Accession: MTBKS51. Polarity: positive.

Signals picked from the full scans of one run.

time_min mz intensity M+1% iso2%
16.50 553.551 6.7e1 - -
16.50 582.503 5.9e1 - -
16.50 486.391 5.4e1 - -
16.50 759.597 5.2e1 - -
16.50 696.608 4.9e1 - -
16.50 511.381 4.0e1 - -
16.50 766.546 3.8e1 - -
16.50 195.124 3.1e1 - -
16.50 639.651 3.0e1 - -
16.51 503.424 9.1e1 - -
16.51 537.515 7.8e1 - -
16.51 532.480 7.6e1 - -
16.51 515.434 6.1e1 - -
16.51 497.476 5.6e1 - -
16.51 742.623 5.5e1 - -
16.51 381.322 5.4e1 - -
16.51 575.540 5.3e1 - -
16.51 382.343 4.9e1 - -
16.51 352.311 4.5e1 - -
16.51 353.296 3.8e1 - -
16.51 704.717 3.4e1 - -
16.51 102.075 3.1e1 - -
16.52 698.608 8.1e1 - -
16.52 585.492 7.9e1 - -
16.52 765.526 7.5e1 - -
16.52 579.574 7.0e1 - -
16.52 660.510 6.3e1 - -
16.52 595.598 5.5e1 - -
16.52 336.301 5.0e1 - -
16.52 667.559 4.7e1 - -
16.52 349.292 4.4e1 - -
16.52 881.622 3.0e1 - -
16.52 479.417 9.7e1 - -
16.52 466.430 9.3e1 - -
16.52 603.535 8.7e1 - -
16.52 650.655 8.3e1 - -
16.52 624.635 7.6e1 - -
16.52 462.407 7.0e1 - -
16.52 644.612 6.9e1 - -
16.52 674.659 5.5e1 - -
16.52 633.628 4.0e1 - -
16.53 554.562 1.1e2 - -
16.53 487.387 1.1e2 - -
16.53 750.558 7.0e1 - -
16.53 616.588 6.8e1 - -
16.53 747.574 5.6e1 - -
16.53 429.315 5.4e1 - -
16.53 692.702 3.8e1 - -
16.53 383.336 3.3e1 - -
16.54 676.667 6.4e1 - -
16.54 395.341 4.1e1 - -
16.54 846.662 4.1e1 - -
16.54 149.024 3.5e1 - -
16.55 527.434 1.0e2 - -
16.55 435.371 8.2e1 - -
16.55 473.373 7.9e1 - -
16.55 687.584 7.0e1 - -
16.55 368.316 5.7e1 - -
16.55 716.574 4.8e1 - -
16.55 389.286 4.4e1 - -
16.55 837.592 4.0e1 - -
16.55 833.658 4.0e1 - -
16.56 492.442 8.3e1 - -
16.56 477.412 8.3e1 - -
16.56 448.318 8.2e1 - -
16.56 559.489 7.9e1 - -
16.56 273.170 7.9e1 - -
16.56 475.398 7.5e1 - -
16.56 530.457 7.0e1 - -
16.56 679.476 4.7e1 - -
16.56 352.300 3.9e1 - -
16.57 534.498 1.0e2 - -
16.57 603.522 1.0e2 - -
16.57 630.588 7.6e1 - -
16.57 715.585 6.5e1 - -
16.57 630.482 5.2e1 - -
16.57 403.305 4.5e1 - -
16.57 717.569 4.2e1 - -
16.57 688.686 4.2e1 - -
16.57 742.612 4.0e1 - -
16.57 405.325 3.8e1 - -
16.57 725.628 3.5e1 - -
16.57 636.635 9.3e1 - -
16.57 616.584 8.9e1 - -
16.57 540.545 8.4e1 - -
16.57 518.462 7.4e1 - -
16.57 499.400 7.2e1 - -
16.57 393.325 6.4e1 - -
16.57 474.387 5.5e1 - -
16.57 682.609 4.3e1 - -
16.57 733.565 4.2e1 - -
16.57 385.293 4.0e1 - -
16.57 736.465 3.9e1 - -
16.57 802.630 3.7e1 - -
16.58 523.488 9.4e1 - -
16.58 509.473 7.9e1 - -
16.58 629.524 7.8e1 - -
16.58 408.367 7.5e1 - -
16.58 643.538 7.0e1 - -
16.58 664.678 5.4e1 - -
16.58 716.560 5.0e1 - -
16.58 683.558 5.0e1 - -
16.58 363.298 4.9e1 - -
16.58 791.606 4.2e1 - -
16.58 358.262 3.0e1 - -
16.59 498.401 1.1e2 - -
16.59 546.504 9.3e1 - -
16.59 425.373 7.1e1 - -
16.59 504.439 6.8e1 - -
16.59 577.555 6.6e1 - -
16.59 596.502 6.2e1 - -
16.59 641.523 6.2e1 - -
16.59 644.514 5.9e1 - -
16.59 313.236 5.2e1 - -
16.59 446.359 5.2e1 - -
16.59 444.350 4.2e1 - -
16.59 384.362 3.8e1 - -
16.59 702.709 3.2e1 - -
16.60 628.543 1.1e2 - -
16.60 451.392 7.6e1 - -
16.60 655.563 7.0e1 - -
16.60 640.556 6.7e1 - -
16.60 673.590 6.3e1 - -
16.60 674.664 6.0e1 - -
16.60 619.603 5.6e1 - -
16.60 448.399 5.3e1 - -
16.60 704.547 4.8e1 - -
16.60 674.500 4.3e1 - -
16.60 365.295 3.5e1 - -
16.61 455.382 9.0e1 - -
16.61 380.329 8.6e1 - -
16.61 473.361 7.6e1 - -
16.61 439.393 7.4e1 - -
16.61 630.601 6.6e1 - -
16.61 697.573 6.3e1 - -
16.61 677.486 5.9e1 53 -
16.61 556.579 3.6e1 - -
16.62 627.533 7.8e1 - -
16.62 515.420 7.5e1 - -
16.62 478.430 7.4e1 - -
16.62 349.291 5.8e1 - -
16.62 429.325 5.7e1 - -
16.62 712.626 5.6e1 - -
16.62 717.561 4.5e1 - -
16.62 359.234 4.1e1 - -
16.62 472.382 3.8e1 - -
16.63 626.550 1.1e2 - -
16.63 487.380 1.0e2 - -
16.63 461.384 7.9e1 - -
16.63 511.496 6.7e1 - -
16.63 488.403 6.7e1 - -
16.63 398.371 4.6e1 - -
16.63 349.298 4.2e1 - -
16.63 772.604 3.9e1 - -
16.63 602.559 9.8e1 - -
16.63 546.492 9.6e1 - -
16.63 451.400 8.3e1 - -
16.63 555.466 8.1e1 - -
16.63 503.432 7.6e1 - -
16.63 545.478 6.9e1 - -
16.63 541.437 6.8e1 - -
16.63 425.386 6.4e1 - -
16.63 514.438 6.1e1 - -
16.63 486.402 6.0e1 - -
16.63 371.283 5.5e1 - -
16.63 697.590 4.3e1 - -
16.63 653.565 4.1e1 - -
16.64 620.609 1.2e2 - -
16.64 450.403 1.1e2 - -
16.64 582.506 1.0e2 - -
16.64 496.469 9.8e1 - -
16.64 521.482 9.2e1 - -
16.64 597.512 8.3e1 - -
16.64 713.593 5.4e1 - -
16.64 503.356 5.0e1 - -
16.64 409.362 4.7e1 - -
16.64 787.300 4.1e1 - -
16.64 555.571 3.9e1 - -
16.64 417.320 3.7e1 - -
16.65 469.416 9.3e1 - -
16.65 662.647 7.4e1 - -
16.65 599.521 6.9e1 - -
16.65 660.649 6.5e1 - -
16.65 368.313 5.7e1 - -
16.65 385.301 4.8e1 - -
16.65 195.125 3.6e1 - -
16.66 551.513 1.1e2 - -
16.66 659.539 1.0e2 - -
16.66 452.405 1.0e2 - -
16.66 530.445 9.6e1 - -
16.66 453.408 7.3e1 - -
16.66 426.400 5.3e1 - -
16.66 674.485 3.5e1 - -
16.67 588.542 9.2e1 - -
16.67 465.415 8.5e1 - -
16.67 435.371 6.4e1 - -
16.67 431.337 3.6e1 - -
16.67 772.618 3.3e1 - -
16.68 397.342 9.2e1 - -
16.68 442.360 5.8e1 - -
16.68 726.638 5.7e1 55 -
16.68 680.700 3.9e1 - -
16.68 523.488 1.0e2 - -
16.68 650.646 9.5e1 - -
16.68 429.247 9.5e1 38 -
16.68 463.404 9.1e1 - -
16.68 489.415 8.6e1 - -
16.68 501.397 8.2e1 - -
16.68 565.554 8.1e1 - -
16.68 355.296 6.0e1 - -
16.68 707.501 5.7e1 - -
16.68 474.386 5.3e1 - -
16.68 553.557 4.7e1 - -
16.68 837.597 3.3e1 - -
16.68 416.310 3.1e1 - -
16.68 664.489 3.0e1 - -
16.69 475.392 9.4e1 - -
16.69 584.497 9.3e1 - -
16.69 509.472 9.3e1 - -
16.69 798.599 8.2e1 64 -
16.69 635.596 7.6e1 - -
16.69 661.501 6.5e1 - -
16.69 448.387 6.1e1 - -
16.69 567.569 5.7e1 - -
16.69 457.353 5.2e1 - -
16.69 434.375 5.1e1 - -
16.69 291.254 4.9e1 - -
16.69 402.299 4.2e1 - -
16.69 692.696 3.6e1 - -
16.69 358.267 3.6e1 - -
16.70 261.149 9.8e1 - -
16.70 415.296 9.4e1 - -
16.70 618.604 9.1e1 - -
16.70 491.421 8.9e1 - -
16.70 581.587 6.9e1 - -
16.70 652.678 5.8e1 - -
16.70 395.332 4.9e1 - -
16.70 679.461 4.9e1 - -
16.70 369.321 4.5e1 - -
16.70 389.284 4.2e1 - -
16.70 113.133 3.7e1 - -
16.70 382.343 3.2e1 - -
16.71 533.377 7.3e1 - -
16.71 609.524 7.1e1 - -
16.71 354.292 5.7e1 - -
16.71 488.413 5.5e1 - -
16.71 500.414 5.3e1 - -
16.71 412.387 5.1e1 - -
16.71 389.291 4.3e1 - -
16.71 683.574 4.0e1 - -
16.72 660.634 7.2e1 - -
16.72 540.458 7.1e1 - -
16.72 746.577 6.8e1 - -
16.72 471.374 6.0e1 - -
16.72 689.546 5.4e1 - -
16.72 352.308 4.0e1 - -
16.73 783.583 1.0e2 - -
16.73 372.323 9.6e1 - -
16.73 505.443 9.4e1 - -
16.73 459.358 8.3e1 - -
16.73 549.519 7.8e1 - -
16.73 381.324 5.7e1 - -
16.73 676.686 4.9e1 - -
16.73 725.603 3.4e1 - -
16.74 487.385 1.1e2 - -
16.74 491.429 8.4e1 - -
16.74 540.550 6.8e1 - -
16.74 502.429 6.3e1 - -
16.74 621.609 6.2e1 - -
16.74 804.581 6.1e1 - -
16.74 403.306 5.6e1 - -
16.74 668.592 4.9e1 - -
16.74 583.610 3.8e1 - -
16.74 760.591 3.8e1 - -
16.74 535.491 1.1e2 - -
16.74 517.447 8.1e1 - -
16.74 730.566 4.2e1 - -
16.74 358.270 3.9e1 - -
16.75 632.602 1.2e2 - -
16.75 450.399 8.9e1 - -
16.75 513.412 8.3e1 - -
16.75 660.647 6.4e1 - -
16.75 788.623 5.9e1 - -
16.75 751.509 5.0e1 - -
16.75 182.191 3.3e1 - -
16.76 628.540 1.0e2 - -
16.76 516.439 6.3e1 - -
16.76 661.624 5.6e1 - -
16.76 368.311 5.5e1 - -
16.76 924.283 5.0e1 - -
16.76 444.357 4.1e1 - -
16.76 702.698 3.1e1 - -
16.77 690.679 5.3e1 - -
16.77 567.471 5.1e1 - -
16.77 405.326 5.1e1 - -
16.77 926.274 4.1e1 82 -
16.77 365.291 3.2e1 - -
16.78 447.355 1.1e2 - -
16.78 934.655 9.0e1 - -
16.78 703.557 7.6e1 - -
16.78 481.451 7.4e1 - -
16.78 678.689 5.6e1 - -
16.78 555.568 4.3e1 - -
16.78 752.519 4.0e1 - -
16.78 704.697 3.3e1 - -
16.79 452.406 9.6e1 - -
16.79 616.482 9.2e1 - -
16.79 540.446 7.0e1 - -
16.79 558.503 6.6e1 - -
16.79 402.295 5.2e1 - -
16.79 406.337 4.1e1 - -
16.79 925.279 3.9e1 - -
16.79 568.477 1.0e2 - -
16.79 684.602 8.9e1 - -
16.79 610.615 8.9e1 - -
16.79 459.352 8.8e1 - -
16.79 435.369 6.8e1 - -
16.79 354.293 6.0e1 - -
16.79 497.483 5.8e1 - -
16.79 716.562 5.4e1 - -
16.79 470.463 3.9e1 - -
16.79 639.666 3.7e1 - -
16.80 477.416 8.2e1 - -
16.80 655.549 6.9e1 - -
16.80 596.516 6.8e1 - -
16.80 701.568 6.8e1 - -
16.80 433.349 6.0e1 - -
16.80 336.297 4.8e1 - -
16.80 729.612 4.5e1 - -
16.80 772.607 4.3e1 - -
16.80 793.570 4.3e1 - -
16.80 167.034 3.7e1 - -
16.80 654.223 3.4e1 - -
16.80 195.129 3.3e1 - -
16.81 510.495 1.0e2 - -
16.81 408.364 6.4e1 - -
16.81 595.496 5.8e1 - -
16.81 624.649 5.5e1 - -
16.81 368.317 5.4e1 - -
16.81 405.316 4.4e1 - -
16.81 717.581 4.3e1 - -
16.81 427.395 3.8e1 - -
16.82 563.507 1.2e2 - -
16.82 451.397 1.1e2 - -
16.82 551.503 1.1e2 - -
16.82 622.620 1.1e2 - -
16.82 537.508 1.1e2 - -
16.82 509.478 8.6e1 - -
16.82 419.335 5.9e1 - -
16.82 658.633 5.5e1 - -
16.82 615.174 4.8e1 - -
16.83 618.589 1.1e2 - -
16.83 463.396 8.4e1 - -
16.83 577.543 7.5e1 - -
16.83 313.242 6.7e1 - -
16.83 453.416 6.4e1 - -
16.83 467.352 5.5e1 - -
16.83 421.349 5.2e1 - -
16.83 359.242 4.8e1 - -
16.83 717.560 4.7e1 - -
16.83 678.699 4.4e1 - -
16.83 444.348 3.7e1 - -
16.84 487.382 9.8e1 - -
16.84 599.508 8.8e1 - -
16.84 728.597 7.4e1 - -
16.84 411.364 7.3e1 - -
16.84 313.236 6.7e1 - -
16.84 457.347 4.5e1 - -
16.84 554.560 9.7e1 - -
16.84 630.586 9.3e1 - -
16.84 616.578 8.5e1 - -
16.84 714.591 6.1e1 - -
16.85 557.460 1.0e2 - -
16.85 544.473 9.5e1 - -
16.85 478.424 8.3e1 - -
16.85 525.513 8.1e1 - -
16.85 558.490 7.9e1 - -
16.85 705.544 6.9e1 - -
16.85 514.433 6.1e1 - -
16.85 660.647 5.9e1 - -
16.85 581.590 5.3e1 - -
16.85 747.578 5.2e1 - -
16.86 455.393 1.1e2 - -
16.86 527.438 1.1e2 - -
16.86 508.483 9.8e1 - -
16.86 662.648 9.1e1 - -
16.86 546.503 8.5e1 - -
16.86 703.555 6.5e1 - -
16.86 644.498 6.5e1 - -
16.86 664.678 5.9e1 - -
16.86 385.307 5.6e1 - -
16.86 486.398 5.2e1 - -
16.86 495.353 4.8e1 - -
16.86 704.711 4.2e1 - -
16.86 416.302 3.3e1 - -
16.87 648.626 9.9e1 - -
16.87 657.547 8.4e1 - -
16.87 380.326 8.3e1 - -
16.87 425.379 7.5e1 - -
16.87 539.533 7.1e1 - -
